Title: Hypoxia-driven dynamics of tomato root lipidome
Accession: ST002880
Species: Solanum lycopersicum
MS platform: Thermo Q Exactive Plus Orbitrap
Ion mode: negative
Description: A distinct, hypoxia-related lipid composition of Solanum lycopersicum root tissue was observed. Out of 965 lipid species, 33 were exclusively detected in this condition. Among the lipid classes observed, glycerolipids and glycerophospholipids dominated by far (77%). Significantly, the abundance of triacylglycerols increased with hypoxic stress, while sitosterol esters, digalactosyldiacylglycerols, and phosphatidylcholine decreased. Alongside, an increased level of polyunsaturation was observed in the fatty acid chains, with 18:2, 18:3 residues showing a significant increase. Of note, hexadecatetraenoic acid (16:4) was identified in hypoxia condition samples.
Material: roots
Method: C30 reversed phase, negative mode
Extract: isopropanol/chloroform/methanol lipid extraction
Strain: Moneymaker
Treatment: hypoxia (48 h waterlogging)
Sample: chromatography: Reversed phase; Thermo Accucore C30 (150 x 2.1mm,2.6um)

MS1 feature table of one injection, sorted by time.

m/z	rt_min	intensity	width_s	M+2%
130.9277	0.34	1.8e5	4	-
195.8101	0.34	9.1e4	2	-
144.9791	0.34	8.2e4	13	-
115.9602	0.34	7.7e4	3	-
131.9144	0.35	3.6e5	9	-
200.8581	0.35	3.0e5	46	-
289.8465	0.35	9.8e4	40	-
258.9008	0.39	4.7e5	44	-
197.8072	0.39	1.2e5	4	-
293.8698	0.40	1.5e5	40	-
195.8102	0.40	8.9e4	4	-
113.0231	0.40	8.2e4	9	-
158.9772	0.42	6.3e4	27	-
115.9153	0.45	6.3e4	7	-
144.9169	0.46	7.3e4	12	-
118.9229	0.50	4.6e5	7	-
130.9277	0.50	1.7e5	10	-
144.9166	0.51	7.7e4	10	-
115.9152	0.51	6.2e4	13	-
144.9173	0.52	7.3e4	3	-
293.1759	0.53	1.1e5	3	-
279.0722	0.54	3.1e5	9	-
187.0968	0.54	3.0e5	10	-
145.0494	0.54	2.7e5	27	-
173.0810	0.54	1.9e5	10	-
226.9780	0.54	6.1e4	3	-
130.9277	0.57	1.4e5	3	-
118.9228	0.60	4.5e5	3	-
130.9277	0.60	1.5e5	3	-
113.0233	0.60	7.6e4	6	-
116.0340	0.61	6.6e4	5	-
112.9801	0.61	6.2e4	7	-
197.8072	0.64	2.6e5	5	-
195.8102	0.64	2.2e5	4	-
199.8043	0.64	1.2e5	5	-
207.8362	0.64	1.1e5	6	-
205.8391	0.64	9.4e4	8	-
115.9151	0.64	6.4e4	10	-
146.9374	0.64	6.3e4	7	-
118.9229	0.66	4.8e5	12	-
113.9249	0.67	4.7e5	5	-
100.9245	0.67	3.3e5	10	-
131.9144	0.67	2.9e5	9	-
190.9275	0.67	2.0e5	20	-
118.9255	0.67	1.7e5	15	-
144.9165	0.67	8.6e4	14	-
113.0231	0.67	7.0e4	6	-
131.9144	0.70	2.8e5	3	-
113.9249	0.72	4.7e5	6	-
100.9245	0.72	2.9e5	3	-
146.9221	0.72	1.4e5	8	-
100.9245	0.79	3.0e5	7	-
130.9277	0.79	1.5e5	11	-
144.8660	0.79	7.2e4	10	-
144.9176	0.80	6.8e4	10	-
131.9144	0.82	3.5e5	9	-
135.8935	0.83	4.1e5	4	-
101.9323	0.83	2.7e5	9	-
137.8906	0.83	1.4e5	2	-
115.8791	0.83	7.3e4	10	-
332.9922	0.86	4.6e5	14	-
365.0183	0.86	3.2e5	6	-
200.0195	0.86	2.0e5	10	-
669.2454	0.86	1.5e5	6	-
260.9162	0.86	1.2e5	10	-
261.9142	0.86	1.1e5	16	-
132.8666	0.86	9.7e4	7	-
183.8971	0.86	8.6e4	8	-
150.8867	0.86	7.7e4	6	-
158.9098	0.86	6.4e4	8	-
240.0278	0.88	4.5e5	8	-
254.9057	0.88	4.2e5	6	-
108.9005	0.88	4.0e5	6	-
335.0988	0.88	3.5e5	10	-
103.0386	0.88	3.5e5	14	-
186.1128	0.88	3.5e5	14	-
145.0131	0.88	3.4e5	11	-
441.1131	0.88	3.3e5	6	-
385.1141	0.88	3.2e5	13	-
348.1010	0.88	3.1e5	8	-
110.8975	0.88	3.0e5	6	-
120.9263	0.88	2.9e5	6	-
332.9221	0.88	2.6e5	6	-
301.0715	0.88	2.6e5	11	-
322.8932	0.88	2.5e5	6	-
296.0625	0.88	2.5e5	8	-
440.1199	0.88	2.4e5	6	-
521.1244	0.88	2.2e5	14	-
517.1329	0.88	2.1e5	13	-
374.1245	0.88	2.1e5	13	-
212.9204	0.88	2.0e5	10	-
218.0302	0.88	2.0e5	11	-
311.0019	0.88	1.9e5	13	-
157.0496	0.88	1.8e5	14	-
401.1091	0.88	1.8e5	11	-
204.0508	0.88	1.7e5	12	-
127.0364	0.88	1.7e5	10	-
199.0216	0.88	1.6e5	8	-
474.1769	0.88	1.6e5	10	-
364.0959	0.88	1.5e5	6	-
228.9027	0.88	1.5e5	7	-
431.1926	0.88	1.5e5	13	-
623.2401	0.88	1.4e5	13	-
242.0247	0.88	1.4e5	8	-
565.1927	0.88	1.4e5	13	-
461.1662	0.88	1.4e5	11	-
265.0568	0.88	1.3e5	10	-
333.1934	0.88	1.2e5	13	-
298.1086	0.88	1.2e5	8	-
212.0196	0.88	1.1e5	11	-
185.0447	0.88	1.1e5	11	-
563.1226	0.88	1.1e5	6	-
367.1513	0.88	1.0e5	10	-
195.0292	0.88	9.6e4	11	-
257.0884	0.88	9.0e4	6	-
375.1662	0.88	8.9e4	11	-
410.0757	0.88	7.7e4	8	-
152.8829	0.88	7.5e4	6	-
143.0338	0.88	7.2e4	20	-
559.1282	0.88	6.7e4	6	-
314.8614	0.88	6.6e4	7	-
165.0184	0.88	5.9e4	6	-
250.0567	0.91	3.5e5	11	-
280.9082	0.91	2.9e5	8	-
261.1345	0.91	2.5e5	14	-
329.0875	0.91	2.5e5	13	-
348.0538	0.91	2.5e5	6	-
186.9174	0.91	2.3e5	6	-
115.0022	0.91	2.0e5	13	-
226.9962	0.91	1.7e5	8	-
365.1380	0.91	1.6e5	6	-
345.0747	0.91	1.6e5	6	-
112.9875	0.91	1.6e5	8	-
309.1196	0.91	1.6e5	11	-
172.9404	0.91	1.5e5	6	-
348.8957	0.91	1.5e5	6	-
327.1217	0.91	1.5e5	8	-
137.0344	0.91	1.4e5	13	-
247.0457	0.91	1.3e5	11	-
201.0762	0.91	1.1e5	13	-
225.0612	0.91	1.1e5	16	-
471.1870	0.91	1.1e5	10	-
408.1595	0.91	9.3e4	10	-
175.0603	0.91	8.1e4	8	-
198.9444	0.91	7.0e4	6	-
112.9897	0.91	6.3e4	8	-
279.0593	0.94	2.0e5	11	-
255.0909	0.94	1.7e5	10	-
270.8796	0.94	1.4e5	6	-
419.0641	0.94	1.3e5	6	-
128.0340	0.94	1.1e5	18	-
164.0344	0.94	1.0e5	11	-
262.0932	0.94	1.0e5	11	-
237.0250	0.94	8.0e4	6	-
172.0242	0.96	4.2e5	11	-
163.0238	0.96	3.6e5	13	-
172.0606	0.96	8.6e4	8	-
235.0608	0.96	8.6e4	6	-
371.1359	0.96	7.5e4	8	-
265.1195	0.99	4.8e5	11	-
407.1561	0.99	4.6e5	11	-
142.9974	0.99	4.5e5	8	-
323.0985	0.99	3.7e5	10	-
181.0498	0.99	3.7e5	13	-
337.1507	0.99	3.4e5	13	-
217.1077	0.99	3.4e5	8	-
214.1444	0.99	3.4e5	11	-
147.0651	0.99	3.4e5	13	-
253.1082	0.99	3.0e5	8	-
203.0555	0.99	3.0e5	13	-
419.1563	0.99	2.8e5	8	-
447.0950	0.99	2.5e5	11	-
130.9429	0.99	2.5e5	8	-
257.0820	0.99	2.5e5	8	-
415.1975	0.99	2.4e5	13	-
149.0233	0.99	2.3e5	13	-
215.0921	0.99	2.2e5	13	-
203.0919	0.99	2.2e5	11	-
289.1448	0.99	2.1e5	10	-
232.0825	0.99	2.1e5	11	-
279.1350	0.99	2.1e5	10	-
154.0135	0.99	2.0e5	14	-
239.0923	0.99	1.9e5	10	-
421.1718	0.99	1.8e5	6	-
231.0871	0.99	1.8e5	14	-
324.2184	0.99	1.8e5	5	-
283.1182	0.99	1.7e5	13	-
167.0340	0.99	1.6e5	10	-
431.2288	0.99	1.6e5	11	-
475.1263	0.99	1.6e5	10	-
379.1252	0.99	1.6e5	11	-
417.2135	0.99	1.5e5	13	-
271.0606	0.99	1.4e5	8	-
177.0185	0.99	1.4e5	11	-
117.0179	0.99	1.4e5	16	-
455.1922	0.99	1.3e5	13	-
435.1879	0.99	1.3e5	6	-
359.1336	0.99	1.2e5	13	-
469.1930	0.99	1.2e5	14	-
295.0673	0.99	1.2e5	10	-
193.0498	0.99	1.2e5	10	-
239.0325	0.99	1.2e5	10	-
433.1501	0.99	1.2e5	11	-
289.1295	0.99	1.1e5	8	-
271.1188	0.99	1.1e5	10	-
391.1614	0.99	1.1e5	11	-
339.0865	0.99	1.1e5	13	-
112.0027	0.99	9.8e4	13	-
475.2183	0.99	9.7e4	11	-
183.0654	0.99	8.6e4	8	-
473.2025	0.99	8.6e4	11	-
483.1354	0.99	7.8e4	11	-
371.2076	0.99	7.4e4	8	-
381.1406	0.99	7.2e4	10	-
522.1278	0.99	6.2e4	13	-
455.1562	1.02	4.8e5	5	-
189.1125	1.02	4.3e5	8	-
379.1612	1.02	4.2e5	6	-
159.0652	1.02	4.1e5	11	-
323.1865	1.02	4.1e5	10	-
175.0967	1.02	4.1e5	8	-
493.2294	1.02	4.1e5	8	-
199.0969	1.02	4.1e5	10	-
213.1127	1.02	4.0e5	8	-
179.0341	1.02	3.9e5	8	-
171.0654	1.02	3.6e5	14	-
285.1345	1.02	3.3e5	10	-
341.1971	1.02	3.1e5	14	-
257.1031	1.02	3.1e5	6	-
479.2136	1.02	3.1e5	8	-
283.1551	1.02	2.9e5	18	-
551.2345	1.02	2.7e5	10	-
177.0548	1.02	2.6e5	10	-
297.1707	1.02	2.6e5	13	-
157.0860	1.02	2.6e5	11	-
541.2292	1.02	2.6e5	5	-
271.1552	1.02	2.5e5	13	-
255.0664	1.02	2.4e5	8	-
243.1236	1.02	2.4e5	13	-
117.0543	1.02	2.4e5	13	-
118.0285	1.02	2.2e5	6	-
393.1770	1.02	2.2e5	8	-
163.0391	1.02	2.2e5	8	-
225.1128	1.02	2.2e5	8	-
267.0876	1.02	2.1e5	10	-
455.2225	1.02	2.1e5	6	-
229.1078	1.02	2.0e5	8	-
315.1454	1.02	2.0e5	10	-
311.1866	1.02	2.0e5	13	-
245.1394	1.02	1.9e5	11	-
165.0547	1.02	1.8e5	8	-
259.1187	1.02	1.7e5	10	-
231.1235	1.02	1.7e5	11	-
238.0719	1.02	1.6e5	11	-
161.0445	1.02	1.6e5	13	-
213.0764	1.02	1.6e5	8	-
497.2242	1.02	1.6e5	8	-
227.0711	1.02	1.5e5	10	-
143.0702	1.02	1.5e5	11	-
283.0513	1.02	1.5e5	11	-
161.0809	1.02	1.4e5	6	-
273.1344	1.02	1.4e5	10	-
243.1793	1.02	1.3e5	6	-
311.1504	1.02	1.3e5	14	-
135.0439	1.02	1.3e5	10	-
569.2450	1.02	1.3e5	13	-
241.1077	1.02	1.2e5	13	-
309.1460	1.02	1.2e5	6	-
279.1270	1.02	1.2e5	14	-
214.1081	1.02	1.2e5	8	-
179.0705	1.02	1.2e5	8	-
222.0769	1.02	1.2e5	11	-
247.1186	1.02	1.2e5	8	-
511.2393	1.02	1.1e5	6	-
253.0714	1.02	1.1e5	6	-
195.0655	1.02	1.0e5	6	-
122.0234	1.02	1.0e5	8	-
155.0703	1.02	1.0e5	8	-
223.0972	1.02	9.9e4	10	-
357.1922	1.02	9.5e4	11	-
343.1399	1.02	9.4e4	10	-
281.1400	1.02	9.3e4	8	-
363.1666	1.02	9.3e4	10	-
355.1764	1.02	9.2e4	14	-
155.1067	1.02	8.2e4	6	-
389.1818	1.02	8.0e4	16	-
301.1294	1.02	7.7e4	10	-
359.2077	1.02	7.4e4	6	-
373.1868	1.02	7.3e4	10	-
275.1140	1.02	7.1e4	10	-
369.1921	1.02	7.1e4	14	-
267.1241	1.02	7.1e4	13	-
583.2610	1.02	6.9e4	10	-
289.1659	1.02	6.7e4	8	-
233.1027	1.02	6.4e4	18	-
359.1714	1.02	6.1e4	13	-
159.0288	1.04	4.6e5	11	-
287.0021	1.04	4.5e5	10	-
207.0657	1.04	4.5e5	10	-
287.1502	1.04	4.1e5	11	-
269.1396	1.04	4.0e5	14	-
315.1816	1.04	3.7e5	13	-
295.1550	1.04	3.6e5	13	-
181.0862	1.04	3.6e5	10	-
183.1019	1.04	2.6e5	8	-
135.0287	1.04	2.5e5	13	-
197.0813	1.04	2.4e5	10	-
209.0815	1.04	2.4e5	8	-
231.1599	1.04	2.2e5	13	-
303.1451	1.04	2.0e5	10	-
257.1395	1.04	1.9e5	13	-
225.0553	1.04	1.9e5	10	-
549.2008	1.04	1.7e5	8	-
279.1602	1.04	1.6e5	10	-
331.1223	1.04	1.6e5	13	-
327.1815	1.04	1.5e5	6	-
273.1710	1.04	1.5e5	13	-
321.1709	1.04	1.4e5	10	-
285.1707	1.04	1.3e5	16	-
125.0958	1.04	1.2e5	8	-
269.1760	1.04	1.2e5	14	-
259.1551	1.04	1.2e5	10	-
299.1863	1.04	1.2e5	13	-
285.0768	1.04	1.1e5	6	-
277.1446	1.04	1.0e5	10	-
253.0508	1.04	1.0e5	10	-
301.2022	1.04	9.6e4	13	-
303.1815	1.04	8.4e4	11	-
115.0387	1.04	6.5e4	29	-
241.1444	1.07	4.3e5	18	-
229.1442	1.07	4.0e5	11	-
152.0342	1.07	2.4e5	8	-
199.1334	1.07	2.2e5	11	-
185.1175	1.07	1.8e5	13	-
261.0980	1.07	1.7e5	8	-
329.1971	1.07	1.5e5	13	-
166.0500	1.07	1.2e5	14	-
248.1655	1.07	9.4e4	6	-
265.0507	1.07	7.9e4	6	-
217.1441	1.10	2.0e5	13	-
199.0758	1.10	1.7e5	8	-
366.0984	1.10	1.5e5	8	-
271.0977	1.10	1.3e5	6	-
337.1282	1.10	1.3e5	14	-
270.2076	1.10	5.9e4	6	-
299.1501	1.12	2.8e5	14	-
243.1600	1.12	2.8e5	13	-
421.2082	1.12	2.7e5	10	-
381.1531	1.12	1.9e5	13	-
314.1610	1.12	1.5e5	10	-
209.1540	1.12	1.1e5	13	-
423.1639	1.12	1.0e5	6	-
337.2025	1.12	6.2e4	11	-
438.0986	1.15	4.3e5	10	-
393.1016	1.15	4.3e5	6	-
387.2865	1.15	3.5e5	6	-
257.1758	1.15	2.6e5	8	-
319.1761	1.15	2.1e5	8	-
435.2236	1.15	2.0e5	6	-
343.2127	1.15	2.0e5	16	-
345.1556	1.15	1.9e5	14	-
329.1526	1.15	1.8e5	8	-
392.0936	1.15	1.5e5	8	-
318.1921	1.15	1.5e5	8	-
213.1490	1.15	1.5e5	10	-
251.1322	1.15	1.3e5	10	-
344.1718	1.15	1.3e5	6	-
283.1913	1.15	1.0e5	11	-
343.1684	1.15	7.8e4	10	-
263.1651	1.15	7.6e4	11	-
305.1757	1.15	7.0e4	16	-
333.1355	1.18	4.0e5	6	-
571.3679	1.18	3.9e5	5	-
364.1767	1.18	3.8e5	8	-
357.2285	1.18	3.7e5	11	-
256.1919	1.18	3.7e5	11	-
577.3790	1.18	3.5e5	6	-
201.1490	1.18	3.4e5	8	-
575.3616	1.18	3.4e5	5	-
533.3150	1.18	3.2e5	6	-
413.0784	1.18	3.1e5	5	-
414.0761	1.18	3.0e5	6	-
195.1383	1.18	2.9e5	8	-
242.0821	1.18	2.7e5	8	-
223.1698	1.18	2.6e5	10	-
349.1092	1.18	2.3e5	6	-
271.1915	1.18	2.3e5	8	-
399.2025	1.18	2.2e5	6	-
325.1659	1.18	2.1e5	14	-
307.1915	1.18	2.1e5	13	-
207.1384	1.18	2.0e5	16	-
281.1756	1.18	1.8e5	10	-
549.3108	1.18	1.8e5	5	-
285.2072	1.18	1.7e5	8	-
101.0593	1.18	1.7e5	14	-
361.1330	1.18	1.6e5	13	-
313.2386	1.18	1.5e5	10	-
418.0410	1.18	1.4e5	6	-
397.1867	1.18	1.3e5	13	-
225.1492	1.18	1.2e5	11	-
